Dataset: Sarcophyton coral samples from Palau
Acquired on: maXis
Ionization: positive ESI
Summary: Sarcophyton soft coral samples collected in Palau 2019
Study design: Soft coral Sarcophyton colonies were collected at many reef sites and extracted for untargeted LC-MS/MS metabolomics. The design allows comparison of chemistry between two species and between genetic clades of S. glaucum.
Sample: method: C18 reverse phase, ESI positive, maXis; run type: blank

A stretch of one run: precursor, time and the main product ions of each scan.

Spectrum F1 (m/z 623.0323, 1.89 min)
pk 289.9303 664, pk 331.9427 1014, pk 351.9502 753, pk 353.9448 434, pk 393.9628 1861, pk 413.9694 956, pk 415.9644 989, pk 455.9825 1579, pk 475.9900 1885, pk 477.9845 2950
pk 540.0032 8371, pk 541.0052 983, pk 558.0136 2485, pk 623.0325 10000

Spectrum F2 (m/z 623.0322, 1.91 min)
pk 289.9298 584, pk 331.9424 1016, pk 351.9467 754, pk 393.9617 1822, pk 413.9686 1187, pk 415.9654 743, pk 455.9805 1299, pk 457.9774 542, pk 475.9888 1708, pk 477.9844 3170
pk 540.0040 8293, pk 541.0077 1022, pk 558.0153 2446, pk 623.0322 10000

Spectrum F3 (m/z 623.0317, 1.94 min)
pk 289.9271 668, pk 331.9432 1085, pk 351.9514 739, pk 353.9454 497, pk 393.9612 1889, pk 413.9696 1085, pk 415.9638 1272, pk 455.9815 1960, pk 475.9884 1876, pk 477.9854 3442
pk 540.0036 8593, pk 541.0064 975, pk 558.0146 3143, pk 623.0314 10000

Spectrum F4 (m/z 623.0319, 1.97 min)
pk 289.9294 500, pk 331.9429 1016, pk 351.9502 806, pk 393.9626 1729, pk 413.9703 1188, pk 415.9660 1492, pk 455.9818 2070, pk 457.9785 632, pk 475.9907 1989, pk 477.9842 3552
pk 540.0037 8968, pk 541.0057 1097, pk 558.0160 2368, pk 623.0328 10000

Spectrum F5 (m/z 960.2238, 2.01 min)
pk 263.1148 637, pk 326.2097 601, pk 337.1564 549, pk 339.1834 7158, pk 340.1862 1809, pk 341.1980 6367, pk 342.2036 1150, pk 343.2137 601, pk 345.1902 483, pk 357.1894 732
pk 359.2097 688, pk 622.0240 894, pk 644.0126 10000, pk 645.0275 1355

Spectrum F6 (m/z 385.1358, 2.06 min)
pk 186.0087 851, pk 186.0781 312, pk 198.0813 10000, pk 199.0868 797, pk 200.0982 3064, pk 201.1026 366, pk 204.0217 1083, pk 214.0777 6201, pk 215.0848 729, pk 262.0517 589
pk 319.1522 692, pk 325.1302 440, pk 359.1782 293, pk 385.1343 1239

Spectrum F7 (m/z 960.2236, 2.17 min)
pk 226.9303 546, pk 337.1736 432, pk 339.1831 6904, pk 340.1862 1399, pk 341.1982 5923, pk 342.1994 606, pk 343.1692 420, pk 357.1906 1344, pk 644.0125 10000, pk 645.0140 2035

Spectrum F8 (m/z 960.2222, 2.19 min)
pk 226.9298 662, pk 338.1690 483, pk 339.1828 4709, pk 340.1859 1775, pk 341.1985 5508, pk 342.1956 828, pk 343.2116 583, pk 357.1934 1688, pk 358.2121 470, pk 644.0114 10000
pk 645.0146 1251

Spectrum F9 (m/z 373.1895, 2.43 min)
pk 105.0381 801, pk 149.0296 638, pk 247.9183 1832, pk 297.9788 757, pk 327.1435 10000, pk 328.1493 1180, pk 331.9437 942, pk 341.1643 5317, pk 342.1625 623, pk 351.9562 779
pk 355.1826 1209, pk 371.1711 2018, pk 371.2130 1039, pk 373.1910 4963

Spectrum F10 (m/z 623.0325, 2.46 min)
pk 289.9279 701, pk 331.9421 1084, pk 351.9471 665, pk 393.9628 1981, pk 413.9710 1364, pk 415.9651 1041, pk 455.9825 1530, pk 457.9783 612, pk 475.9888 2358, pk 477.9846 3662
pk 540.0042 9267, pk 541.0069 1015, pk 558.0137 3174, pk 623.0317 10000

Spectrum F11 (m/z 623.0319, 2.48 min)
pk 289.9286 594, pk 331.9433 782, pk 351.9486 796, pk 393.9625 2174, pk 413.9700 1335, pk 415.9652 1124, pk 455.9823 1688, pk 457.9765 652, pk 475.9900 1817, pk 477.9840 3599
pk 540.0036 8659, pk 541.0051 989, pk 558.0147 2442, pk 623.0317 10000

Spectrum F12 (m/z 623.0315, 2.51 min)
pk 289.9305 594, pk 331.9440 879, pk 351.9494 577, pk 393.9626 1871, pk 413.9704 1152, pk 415.9663 1103, pk 455.9819 1667, pk 457.9800 505, pk 475.9879 1861, pk 477.9849 3245
pk 540.0038 7531, pk 541.0064 941, pk 558.0152 2570, pk 623.0323 10000

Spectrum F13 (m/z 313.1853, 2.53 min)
pk 91.0189 570, pk 105.0381 548, pk 107.0531 522, pk 109.0320 562, pk 119.0584 754, pk 131.0563 610, pk 133.0714 776, pk 157.0769 1077, pk 159.0907 739, pk 161.0690 647
pk 171.0929 746, pk 177.0686 684, pk 271.1362 1963, pk 313.1862 10000

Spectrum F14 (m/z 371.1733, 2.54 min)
pk 138.9623 299, pk 155.0638 295, pk 186.9431 299, pk 206.9109 331, pk 269.9208 320, pk 271.9150 538, pk 325.1288 10000, pk 326.1313 1245, pk 327.1385 499, pk 339.1460 1519
pk 341.1564 545, pk 355.1728 334, pk 369.1544 338, pk 371.1743 2341

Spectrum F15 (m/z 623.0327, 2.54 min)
pk 289.9316 531, pk 331.9435 1058, pk 393.9605 1604, pk 413.9705 1227, pk 415.9658 1264, pk 455.9807 1487, pk 457.9776 605, pk 475.9893 2048, pk 477.9838 2903, pk 478.9861 573
pk 540.0031 8666, pk 541.0056 795, pk 558.0145 2717, pk 623.0316 10000

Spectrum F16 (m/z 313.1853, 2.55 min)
pk 95.0510 629, pk 119.0547 485, pk 131.0582 523, pk 143.0589 571, pk 145.0746 1017, pk 149.0708 466, pk 155.0623 504, pk 157.0766 765, pk 159.0550 434, pk 161.0692 498
pk 211.1271 545, pk 241.1408 456, pk 271.1349 1339, pk 313.1859 10000

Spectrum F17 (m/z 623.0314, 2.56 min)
pk 331.9440 843, pk 351.9485 598, pk 393.9625 1568, pk 413.9692 1228, pk 415.9639 1099, pk 455.9819 1579, pk 457.9752 530, pk 475.9893 1658, pk 477.9848 3117, pk 478.9872 413
pk 540.0032 8034, pk 541.0062 975, pk 558.0131 2846, pk 623.0324 10000

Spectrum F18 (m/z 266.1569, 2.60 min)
pk 105.0378 742, pk 107.0509 633, pk 130.9720 711, pk 139.0849 633, pk 145.0723 523, pk 169.0771 547, pk 179.0187 726, pk 183.0940 961, pk 184.8949 586, pk 203.1222 3210
pk 219.1550 10000, pk 220.1586 1781, pk 266.1567 4351

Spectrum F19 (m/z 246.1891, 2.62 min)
pk 72.0426 286, pk 79.0176 323, pk 83.0495 452, pk 95.0516 395, pk 97.0312 295, pk 107.0518 375, pk 116.0394 1194, pk 117.0476 1792, pk 121.0725 358, pk 134.0530 10000
pk 135.0559 532, pk 156.1481 296, pk 163.1213 519, pk 180.1513 458

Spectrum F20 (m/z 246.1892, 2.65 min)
pk 72.0416 508, pk 81.0321 432, pk 95.0511 789, pk 107.0542 419, pk 116.0395 2347, pk 117.0467 1310, pk 119.0541 459, pk 121.0710 441, pk 131.0575 789, pk 134.0525 10000
pk 135.0565 721, pk 145.0775 468, pk 180.1508 659, pk 246.1885 517

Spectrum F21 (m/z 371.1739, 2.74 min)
pk 120.9488 1577, pk 188.9049 1743, pk 189.0693 1888, pk 219.9344 1453, pk 270.9054 1370, pk 283.1560 1411, pk 285.9296 1702, pk 288.9133 1370, pk 325.1304 3735, pk 339.1477 1702
pk 341.1502 2096, pk 355.9457 2551, pk 369.1916 3630, pk 371.1735 10000

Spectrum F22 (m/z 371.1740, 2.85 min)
pk 107.0529 1604, pk 177.0676 1586, pk 180.0785 1680, pk 208.0795 3098, pk 247.9169 2108, pk 254.9235 1493, pk 264.0233 1586, pk 299.1178 1810, pk 329.8286 1940, pk 339.1399 1680
pk 341.1629 1493, pk 355.9416 1530, pk 369.1527 2070, pk 371.1718 10000

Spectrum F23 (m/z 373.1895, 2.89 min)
pk 163.0494 126, pk 180.0788 147, pk 187.0499 156, pk 197.1102 124, pk 247.9143 273, pk 269.9167 124, pk 311.1869 248, pk 329.2123 126, pk 353.9489 144, pk 355.1766 2109
pk 356.1810 474, pk 357.1933 149, pk 371.1703 224, pk 373.1895 10000

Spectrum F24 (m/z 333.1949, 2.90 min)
pk 91.0205 1177, pk 109.0341 1648, pk 119.0553 1224, pk 123.0511 1146, pk 131.0594 1810, pk 133.0721 1282, pk 135.0520 1412, pk 145.0737 1648, pk 149.0695 10000, pk 157.0764 1595
pk 159.0926 1309, pk 161.0712 1449, pk 165.0678 1135, pk 185.0726 1318

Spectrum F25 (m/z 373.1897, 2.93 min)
pk 100.9387 640, pk 105.0389 621, pk 174.9456 552, pk 202.0714 515, pk 243.1142 683, pk 245.9224 602, pk 257.0995 484, pk 308.9757 503, pk 313.9378 422, pk 327.1827 472
pk 355.1803 3010, pk 356.1805 453, pk 371.2046 677, pk 373.1887 10000

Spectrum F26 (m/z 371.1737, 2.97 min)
pk 187.0508 6445, pk 201.0638 4758, pk 243.1213 5781, pk 243.9190 6928, pk 247.9147 5841, pk 262.9018 4819, pk 268.9121 4758, pk 309.1208 6264, pk 311.1533 5060, pk 339.1421 6143
pk 353.1621 6868, pk 355.1740 10000, pk 369.1579 9572, pk 371.1688 8434

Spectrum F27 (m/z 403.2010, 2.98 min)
pk 84.9224 916, pk 181.0790 570, pk 188.8965 563, pk 285.1341 2070, pk 286.1388 627, pk 309.1707 729, pk 327.1754 1458, pk 340.8899 808, pk 357.1631 548, pk 371.1703 635
pk 385.1864 4163, pk 386.1942 1479, pk 387.1960 592, pk 403.2010 10000

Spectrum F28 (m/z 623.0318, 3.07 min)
pk 289.9293 510, pk 331.9433 1228, pk 351.9497 726, pk 393.9623 2225, pk 413.9702 1324, pk 415.9657 1344, pk 455.9817 1746, pk 457.9790 676, pk 475.9883 2077, pk 477.9849 3319
pk 540.0027 8869, pk 541.0090 883, pk 558.0160 2831, pk 623.0316 10000

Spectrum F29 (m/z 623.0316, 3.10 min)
pk 289.9291 522, pk 331.9424 1128, pk 351.9497 664, pk 353.9434 493, pk 393.9623 1861, pk 413.9693 1363, pk 415.9641 1065, pk 455.9812 1635, pk 475.9898 1882, pk 477.9843 3389
pk 540.0042 8962, pk 541.0066 1248, pk 558.0160 2418, pk 623.0320 10000

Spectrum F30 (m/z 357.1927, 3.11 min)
pk 133.0736 1826, pk 165.0646 1130, pk 175.0067 1014, pk 272.8911 1058, pk 315.0291 1971, pk 329.2005 1624, pk 355.1765 3218, pk 355.2161 2174, pk 357.1946 10000

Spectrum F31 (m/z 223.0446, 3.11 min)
pk 73.0089 330, pk 132.9850 667, pk 150.9967 1037, pk 169.0107 897, pk 188.9978 482, pk 190.9791 8057, pk 191.9778 561, pk 192.9783 416, pk 196.9551 806, pk 207.0116 7715
pk 208.0140 894, pk 208.9912 10000, pk 209.9918 1548, pk 210.9890 1000

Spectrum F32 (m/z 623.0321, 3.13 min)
pk 290.9140 496, pk 331.9427 1220, pk 351.9493 583, pk 393.9614 1943, pk 413.9695 1612, pk 415.9673 1073, pk 455.9820 1742, pk 457.9771 499, pk 475.9887 1938, pk 477.9843 3541
pk 540.0041 9810, pk 541.0051 991, pk 558.0157 2823, pk 623.0320 10000

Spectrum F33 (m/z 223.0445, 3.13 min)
pk 73.0093 1255, pk 132.9865 507, pk 150.9985 861, pk 169.0104 546, pk 176.9596 518, pk 190.9798 8271, pk 191.9797 1281, pk 192.9800 534, pk 196.9554 544, pk 207.0116 9077
pk 208.0141 1110, pk 208.9908 10000, pk 209.9918 1748, pk 210.9904 963

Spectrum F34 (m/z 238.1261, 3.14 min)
pk 84.9233 263, pk 91.0202 278, pk 109.0336 898, pk 109.0690 364, pk 119.0535 256, pk 123.0508 244, pk 135.0750 292, pk 136.0840 2434, pk 137.0699 399, pk 148.0494 2349
pk 149.0547 383, pk 178.0994 10000, pk 179.1024 1146, pk 238.1250 1321

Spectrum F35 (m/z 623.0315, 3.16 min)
pk 289.9282 445, pk 331.9416 889, pk 351.9500 670, pk 393.9609 1725, pk 413.9714 915, pk 415.9647 1063, pk 455.9819 1372, pk 457.9785 464, pk 475.9881 1756, pk 477.9850 2946
pk 540.0039 7506, pk 541.0037 654, pk 558.0150 2661, pk 623.0319 10000

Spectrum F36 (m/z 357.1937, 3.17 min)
pk 158.9018 522, pk 184.1154 455, pk 188.8969 455, pk 220.9103 462, pk 277.9391 449, pk 312.8985 462, pk 339.1793 690, pk 355.1747 1647, pk 355.2107 1144, pk 357.1928 10000

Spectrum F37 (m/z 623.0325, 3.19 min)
pk 289.9294 496, pk 331.9431 925, pk 351.9502 684, pk 393.9630 1412, pk 413.9693 1156, pk 415.9658 852, pk 455.9812 1676, pk 457.9742 546, pk 475.9885 1613, pk 477.9849 3061
pk 540.0035 8954, pk 541.0079 932, pk 558.0152 2609, pk 623.0329 10000

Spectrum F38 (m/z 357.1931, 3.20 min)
pk 105.0361 1014, pk 133.0734 806, pk 159.0955 715, pk 160.0672 682, pk 248.9061 573, pk 308.0319 665, pk 313.1997 815, pk 355.1780 2603, pk 355.2201 723, pk 357.1945 10000

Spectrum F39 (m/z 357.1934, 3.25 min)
pk 119.0541 1049, pk 130.9709 939, pk 138.0748 1100, pk 145.0729 737, pk 235.0452 686, pk 253.0956 737, pk 258.9025 737, pk 284.1395 2261, pk 341.1993 10000, pk 355.1772 3472
pk 357.1930 9434

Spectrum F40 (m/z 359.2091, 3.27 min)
pk 102.9372 270, pk 121.0328 300, pk 137.0696 242, pk 143.0602 294, pk 161.0688 300, pk 171.0927 433, pk 175.0873 358, pk 181.0804 242, pk 284.1413 591, pk 302.1533 546
pk 341.1996 1686, pk 342.1980 410, pk 357.1906 3000, pk 359.2088 10000

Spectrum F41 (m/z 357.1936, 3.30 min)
pk 81.0331 540, pk 147.0520 569, pk 160.9024 621, pk 169.0770 658, pk 203.0818 532, pk 214.8990 562, pk 299.1779 495, pk 341.1968 1020, pk 351.1419 503, pk 355.1801 1700
pk 355.2193 673, pk 357.1913 10000

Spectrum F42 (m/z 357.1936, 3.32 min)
pk 90.9449 430, pk 93.0370 449, pk 102.8950 298, pk 119.0520 298, pk 155.0560 302, pk 169.0763 332, pk 188.8936 354, pk 212.9641 362, pk 220.9123 313, pk 315.1455 317
pk 327.1774 385, pk 341.1969 517, pk 355.1806 966, pk 357.1928 10000

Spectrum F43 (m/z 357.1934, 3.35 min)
pk 84.9235 428, pk 102.0564 327, pk 131.0564 456, pk 159.0913 322, pk 161.1132 470, pk 194.0158 345, pk 197.1102 364, pk 224.9160 442, pk 273.1348 322, pk 274.9399 410
pk 280.8701 663, pk 341.1938 327, pk 355.1790 1395, pk 357.1946 10000

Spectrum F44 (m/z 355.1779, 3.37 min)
pk 105.0350 970, pk 130.9749 920, pk 131.0566 894, pk 133.0722 1532, pk 142.0517 869, pk 185.1097 907, pk 250.9270 869, pk 294.8972 1136, pk 311.1569 1431, pk 353.1668 843
pk 355.1762 10000

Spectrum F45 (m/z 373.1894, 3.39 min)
pk 105.0397 568, pk 130.9752 517, pk 245.9147 633, pk 278.9647 582, pk 288.9677 1005, pk 312.1599 604, pk 317.9899 553, pk 329.1794 2045, pk 330.1898 502, pk 357.1626 509
pk 358.1888 488, pk 371.1796 1281, pk 371.2304 10000, pk 373.1901 3989

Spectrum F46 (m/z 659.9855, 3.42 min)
pk 311.1342 549, pk 324.8748 453, pk 327.1808 662, pk 339.1854 1599, pk 341.1958 4958, pk 342.2010 525, pk 343.1806 1152, pk 343.2140 10000, pk 344.2174 2184, pk 345.2284 609
pk 356.1831 549, pk 357.1620 447, pk 357.1938 1182, pk 530.5281 442

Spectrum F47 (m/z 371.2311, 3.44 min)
pk 100.9381 125, pk 119.0532 100, pk 120.9445 127, pk 133.0734 111, pk 206.9100 146, pk 232.9090 107, pk 285.1678 133, pk 299.1530 122, pk 329.1814 1290, pk 330.1890 255
pk 331.9438 119, pk 355.9476 104, pk 369.2039 134, pk 371.2310 10000

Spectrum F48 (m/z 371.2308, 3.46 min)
pk 129.0427 163, pk 133.0708 123, pk 159.0919 120, pk 247.9148 119, pk 250.9221 120, pk 263.1952 270, pk 271.1098 140, pk 289.9254 150, pk 297.9736 133, pk 329.1816 1328
pk 330.1872 157, pk 355.1775 239, pk 369.1646 131, pk 371.2302 10000

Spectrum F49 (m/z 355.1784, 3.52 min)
pk 91.0175 384, pk 121.0717 349, pk 135.0882 423, pk 163.0865 364, pk 171.0935 447, pk 243.0046 393, pk 257.0585 324, pk 311.1106 339, pk 312.8953 408, pk 327.1439 334
pk 327.1799 339, pk 339.1821 413, pk 353.1483 329, pk 355.1767 10000

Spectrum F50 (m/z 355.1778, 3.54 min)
pk 117.0405 412, pk 119.0560 437, pk 133.0722 442, pk 158.9091 334, pk 176.9169 398, pk 220.9212 820, pk 288.9170 427, pk 292.8848 520, pk 325.1623 398, pk 337.1630 324
pk 353.1473 486, pk 355.1759 10000

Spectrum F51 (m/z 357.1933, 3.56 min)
pk 97.0698 530, pk 105.0366 456, pk 119.0572 446, pk 123.0848 412, pk 130.9730 432, pk 131.0551 623, pk 147.0902 388, pk 183.1479 721, pk 214.8958 432, pk 240.2157 5674
pk 241.2127 540, pk 327.2154 402, pk 355.1779 2708, pk 357.1922 10000

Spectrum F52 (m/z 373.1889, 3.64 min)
pk 98.9468 391, pk 105.0371 370, pk 114.9818 309, pk 119.0550 318, pk 138.9611 602, pk 157.0747 370, pk 213.1062 309, pk 247.9160 335, pk 274.9000 344, pk 313.1646 305
pk 329.1470 322, pk 371.1689 657, pk 371.2272 589, pk 373.1884 10000

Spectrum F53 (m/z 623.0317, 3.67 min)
pk 289.9296 576, pk 331.9414 1005, pk 351.9481 747, pk 393.9637 1630, pk 413.9706 1000, pk 415.9662 881, pk 455.9829 1642, pk 457.9774 495, pk 475.9907 1668, pk 477.9851 3436
pk 540.0039 8317, pk 541.0049 843, pk 558.0135 2861, pk 623.0319 10000

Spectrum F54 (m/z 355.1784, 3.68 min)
pk 90.9402 386, pk 149.0647 450, pk 214.9026 386, pk 267.1070 424, pk 331.1068 386, pk 353.2045 418, pk 355.1775 10000

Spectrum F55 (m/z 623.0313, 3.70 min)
pk 289.9276 645, pk 331.9420 1179, pk 351.9530 626, pk 353.9466 412, pk 393.9632 2406, pk 413.9682 1003, pk 415.9638 1332, pk 455.9821 1617, pk 475.9890 1926, pk 477.9858 3280
pk 540.0036 8295, pk 541.0052 1011, pk 558.0154 2926, pk 623.0314 10000

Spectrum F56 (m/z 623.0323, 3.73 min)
pk 289.9297 804, pk 331.9424 946, pk 351.9508 554, pk 393.9636 2110, pk 413.9701 1271, pk 415.9661 1081, pk 455.9808 1659, pk 457.9763 600, pk 475.9884 1938, pk 477.9854 3546
pk 540.0038 8534, pk 541.0090 1146, pk 558.0155 2840, pk 623.0326 10000

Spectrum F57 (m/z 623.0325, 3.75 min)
pk 289.9292 621, pk 331.9437 1018, pk 351.9481 928, pk 393.9611 1725, pk 413.9696 1468, pk 415.9648 1088, pk 455.9834 2155, pk 457.9799 575, pk 475.9879 2467, pk 477.9834 3579
pk 540.0029 9557, pk 541.0060 1094, pk 558.0133 2684, pk 623.0317 10000

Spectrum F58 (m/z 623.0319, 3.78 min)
pk 125.9620 388, pk 331.9416 979, pk 351.9500 615, pk 393.9613 1777, pk 413.9686 1068, pk 415.9646 1248, pk 455.9818 1348, pk 457.9806 539, pk 475.9887 1674, pk 477.9846 3243
pk 540.0032 8880, pk 541.0059 811, pk 558.0154 2641, pk 623.0319 10000

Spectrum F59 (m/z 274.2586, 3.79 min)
pk 81.0347 355, pk 84.9221 396, pk 88.0401 1304, pk 93.0381 416, pk 95.0534 324, pk 102.0578 660, pk 106.0549 786, pk 146.0767 427, pk 158.9012 743, pk 192.9182 465
pk 206.9052 305, pk 230.2299 576, pk 256.2462 2433, pk 274.2598 10000

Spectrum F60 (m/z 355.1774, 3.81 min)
pk 84.9232 575, pk 107.0530 551, pk 148.9866 543, pk 151.0949 543, pk 161.0639 640, pk 161.1114 883, pk 163.0533 640, pk 206.9080 551, pk 278.9398 567, pk 325.1630 915
pk 355.1775 10000

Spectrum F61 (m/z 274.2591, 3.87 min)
pk 84.9244 565, pk 88.0399 580, pk 100.0422 290, pk 102.0585 435, pk 106.0537 768, pk 148.0601 266, pk 158.9012 254, pk 160.8991 345, pk 161.0675 227, pk 230.2303 260
pk 254.2254 299, pk 256.2467 1451, pk 257.2481 302, pk 274.2589 10000

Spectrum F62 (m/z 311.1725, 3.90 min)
pk 108.9971 300, pk 111.0125 991, pk 125.0311 344, pk 153.0272 1847, pk 163.0127 466, pk 163.0849 489, pk 181.0260 358, pk 181.0958 319, pk 182.1006 321, pk 191.0853 1310
pk 192.0906 319, pk 209.0972 10000, pk 210.1011 1046, pk 237.0924 1621

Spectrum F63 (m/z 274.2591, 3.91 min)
pk 84.9237 1227, pk 88.0427 952, pk 105.0375 450, pk 106.0531 931, pk 173.1084 413, pk 190.9308 476, pk 194.9244 402, pk 212.9239 439, pk 230.2285 789, pk 230.9360 688
pk 232.9065 397, pk 254.2293 1180, pk 256.2462 2498, pk 274.2579 10000

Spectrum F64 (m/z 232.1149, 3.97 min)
pk 160.0507 2284, pk 161.0543 214, pk 175.0756 1613, pk 176.0448 236, pk 176.0834 392, pk 188.0477 10000, pk 189.0513 1228, pk 203.0728 4551, pk 204.0798 1508, pk 232.1155 536

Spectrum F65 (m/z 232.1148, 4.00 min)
pk 118.0567 211, pk 124.0576 273, pk 132.0517 286, pk 144.0539 374, pk 148.0844 225, pk 149.9121 291, pk 160.0505 2786, pk 175.0736 1388, pk 176.0496 294, pk 188.0481 10000
pk 189.0517 1227, pk 203.0742 4314, pk 204.0799 1577, pk 232.1125 762

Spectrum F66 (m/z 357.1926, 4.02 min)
pk 162.8923 1809, pk 169.0794 1472, pk 171.0918 1259, pk 185.1086 1241, pk 188.8950 3918, pk 189.0771 1277, pk 191.0837 1720, pk 218.9694 1400, pk 220.9142 1277, pk 247.1182 1383
pk 341.1992 1277, pk 355.1756 5000, pk 355.2105 2234, pk 357.1913 10000

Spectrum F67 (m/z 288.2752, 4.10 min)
pk 84.9219 623, pk 88.0397 935, pk 105.0362 1143, pk 106.0535 4585, pk 121.9880 539, pk 128.9577 1188, pk 145.0751 922, pk 146.9733 1370, pk 157.0709 805, pk 173.1105 909
pk 182.9932 533, pk 220.9463 533, pk 269.2121 695, pk 288.2762 10000

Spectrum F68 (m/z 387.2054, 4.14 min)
pk 119.0514 673, pk 124.9909 1254, pk 165.0635 816, pk 166.0968 740, pk 207.0773 665, pk 224.9182 917, pk 252.9313 597, pk 273.0978 648, pk 285.1674 2026, pk 317.9539 698
pk 325.2092 555, pk 346.1674 908, pk 385.1858 1926, pk 387.2072 10000

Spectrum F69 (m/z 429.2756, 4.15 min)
pk 95.0496 316, pk 107.0534 372, pk 162.8963 232, pk 214.8992 369, pk 290.0537 253, pk 339.1784 383, pk 342.1331 239, pk 364.9033 260, pk 367.1765 1475, pk 369.1982 246
pk 387.2263 776, pk 427.1996 1340, pk 427.2633 979, pk 429.2754 10000

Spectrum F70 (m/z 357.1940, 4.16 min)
pk 90.9419 524, pk 119.0565 419, pk 161.0703 530, pk 173.1042 596, pk 192.9893 408, pk 220.9144 458, pk 231.1174 563, pk 241.1051 386, pk 245.1021 408, pk 276.9052 480
pk 313.1607 966, pk 355.1796 2671, pk 357.1924 10000

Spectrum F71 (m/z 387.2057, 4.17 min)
pk 123.0537 610, pk 145.0720 557, pk 163.0889 564, pk 188.8970 537, pk 190.8656 464, pk 217.0610 750, pk 250.9217 531, pk 251.1027 743, pk 285.1667 1042, pk 286.8881 478
pk 328.2000 604, pk 345.0435 491, pk 385.1915 756, pk 387.2062 10000

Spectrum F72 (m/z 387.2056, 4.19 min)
pk 98.0623 224, pk 100.0799 545, pk 124.9927 316, pk 126.0631 273, pk 143.0904 8315, pk 144.0928 667, pk 191.0778 234, pk 272.8938 246, pk 285.1685 528, pk 285.2132 1869
pk 286.1724 253, pk 286.2222 482, pk 385.1920 406, pk 387.2058 10000

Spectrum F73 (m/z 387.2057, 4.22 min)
pk 83.0489 482, pk 98.0615 480, pk 100.0792 818, pk 126.0605 728, pk 143.0906 10000, pk 144.0956 673, pk 165.0630 952, pk 285.1700 314, pk 285.2129 1951, pk 286.2144 492
pk 330.9079 240, pk 385.1864 269, pk 385.2203 248, pk 387.2050 5693

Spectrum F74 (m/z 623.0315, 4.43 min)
pk 331.9423 898, pk 351.9489 604, pk 393.9609 1731, pk 413.9693 1128, pk 415.9664 1279, pk 437.1855 509, pk 455.9832 1608, pk 457.9783 396, pk 475.9876 1815, pk 477.9849 3306
pk 540.0035 8750, pk 541.0051 1079, pk 558.0154 2137, pk 623.0308 10000

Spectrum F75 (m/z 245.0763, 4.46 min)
pk 91.0189 2544, pk 98.9415 3577, pk 105.0373 2000, pk 107.0537 5273, pk 110.9451 1837, pk 123.0083 1948, pk 132.0171 1577, pk 135.0519 10000, pk 136.0546 1177, pk 140.9576 1362
pk 154.9747 1107, pk 158.9678 951, pk 169.0273 1611, pk 209.0287 974

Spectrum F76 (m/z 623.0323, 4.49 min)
pk 289.9295 471, pk 331.9436 842, pk 351.9506 649, pk 353.9438 543, pk 393.9620 1497, pk 413.9696 1204, pk 415.9669 1164, pk 455.9834 1472, pk 475.9888 1573, pk 477.9857 2827
pk 540.0042 8092, pk 541.0073 936, pk 558.0150 2544, pk 623.0309 10000

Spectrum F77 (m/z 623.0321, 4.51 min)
pk 289.9298 482, pk 331.9421 563, pk 351.9509 645, pk 393.9629 1372, pk 413.9692 835, pk 415.9668 890, pk 455.9817 1316, pk 457.9771 489, pk 475.9889 1473, pk 477.9845 2410
pk 540.0035 7254, pk 541.0051 718, pk 558.0168 2229, pk 623.0319 10000

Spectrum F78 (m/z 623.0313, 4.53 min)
pk 289.9283 604, pk 290.9138 435, pk 331.9420 1025, pk 373.9533 451, pk 393.9628 1759, pk 413.9701 1063, pk 415.9650 940, pk 455.9800 1452, pk 475.9890 1654, pk 477.9839 3430
pk 540.0032 8150, pk 541.0033 885, pk 558.0145 2605, pk 623.0308 10000

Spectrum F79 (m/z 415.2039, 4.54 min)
pk 68.9960 223, pk 91.0200 510, pk 107.0531 1522, pk 117.0373 240, pk 119.0550 10000, pk 120.0603 1296, pk 121.0670 221, pk 133.0372 292, pk 135.0519 2379, pk 181.0782 204
pk 206.9091 278, pk 339.1790 267

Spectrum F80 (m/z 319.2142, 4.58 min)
pk 95.0150 10000, pk 105.0385 6318, pk 107.0529 5552, pk 109.0335 5459, pk 119.0554 6211, pk 131.0574 5063, pk 133.0722 5625, pk 145.0737 7490, pk 147.0904 4353, pk 157.0751 4731
pk 159.0911 8877, pk 161.0706 4360, pk 175.0880 5947, pk 177.1029 4126

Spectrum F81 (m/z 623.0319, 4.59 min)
pk 331.9432 829, pk 351.9508 708, pk 393.9621 1622, pk 413.9701 857, pk 415.9652 1050, pk 455.9823 1612, pk 457.9769 549, pk 475.9883 1805, pk 477.9853 2769, pk 540.0033 8606
pk 541.0077 904, pk 558.0156 2366, pk 559.0189 404, pk 623.0317 10000

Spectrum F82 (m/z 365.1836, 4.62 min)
pk 90.9435 558, pk 107.0534 762, pk 125.9573 512, pk 131.0559 585, pk 141.0414 565, pk 148.9849 630, pk 159.0880 480, pk 173.1058 618, pk 188.8974 539, pk 231.8340 499
pk 234.9149 526, pk 323.1847 486, pk 363.2376 624, pk 365.1833 10000

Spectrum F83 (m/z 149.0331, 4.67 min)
pk 62.9431 630, pk 77.0009 2632, pk 80.9984 476, pk 95.0156 1947, pk 98.9682 482, pk 105.0013 10000, pk 105.9703 989, pk 106.0040 1477, pk 114.9240 519, pk 123.9856 1990
pk 149.0331 2405

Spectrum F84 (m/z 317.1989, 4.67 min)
pk 105.0012 5098, pk 105.0374 750, pk 107.0541 818, pk 119.0553 737, pk 121.0697 550, pk 131.0566 767, pk 133.0726 711, pk 145.0740 725, pk 149.0332 10000, pk 150.0363 1113
pk 157.0742 682, pk 159.0915 733, pk 161.0718 515, pk 173.1093 521

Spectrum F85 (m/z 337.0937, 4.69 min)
pk 84.9208 462, pk 120.0595 332, pk 121.0689 391, pk 123.0502 417, pk 126.0231 359, pk 133.0354 1194, pk 135.0914 381, pk 145.0741 893, pk 156.0680 754, pk 171.0932 377
pk 197.1122 350, pk 220.9476 426, pk 250.9233 570, pk 337.0939 10000

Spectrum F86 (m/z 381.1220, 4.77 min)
pk 95.0546 467, pk 145.0723 400, pk 157.0798 506, pk 188.8999 411, pk 205.0633 400, pk 224.9231 422, pk 252.9238 555, pk 275.1085 444, pk 297.9712 467, pk 339.1816 4338
pk 340.1794 650, pk 357.1956 745, pk 379.1654 467, pk 381.1219 10000

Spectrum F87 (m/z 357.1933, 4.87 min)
pk 105.0377 1232, pk 121.0709 896, pk 261.0649 1819, pk 279.0739 3723, pk 280.0786 959, pk 297.0863 2583, pk 301.1623 917, pk 317.1327 4353, pk 318.1313 2205, pk 335.1430 10000
pk 353.1511 5527, pk 354.1599 1897, pk 355.1608 1490, pk 357.1952 1931

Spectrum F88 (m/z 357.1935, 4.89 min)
pk 279.0768 527, pk 295.0459 565, pk 301.1674 1058, pk 317.1303 5806, pk 318.1296 735, pk 323.1431 550, pk 326.1303 720, pk 335.1405 10000, pk 336.1477 2031, pk 353.1530 7021
pk 354.1557 1664, pk 355.1742 728, pk 355.2200 825, pk 357.1895 854

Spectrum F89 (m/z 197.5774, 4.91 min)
pk 138.0403 679, pk 143.0600 593, pk 147.0480 983, pk 148.0388 847, pk 150.9768 362, pk 156.0547 2642, pk 157.0437 1807, pk 159.0486 417, pk 161.0704 494, pk 165.0602 10000
pk 177.0630 2052, pk 179.0887 335, pk 186.0676 820, pk 189.0350 358

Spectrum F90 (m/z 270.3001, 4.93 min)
pk 84.9246 117, pk 85.0657 145, pk 100.0790 105, pk 102.0932 208, pk 111.0130 92, pk 114.0953 89, pk 121.0724 79, pk 130.9715 86, pk 184.1846 270, pk 186.1989 3862
pk 187.2015 395, pk 226.2349 91, pk 270.3000 10000

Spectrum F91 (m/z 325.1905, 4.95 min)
pk 111.0130 1378, pk 125.0301 300, pk 135.0158 522, pk 153.0283 2227, pk 154.0321 255, pk 163.0859 556, pk 181.0270 505, pk 181.0981 517, pk 191.0857 1742, pk 209.0970 10000
pk 210.0993 1279, pk 219.0814 356, pk 237.0943 2246, pk 251.1097 331
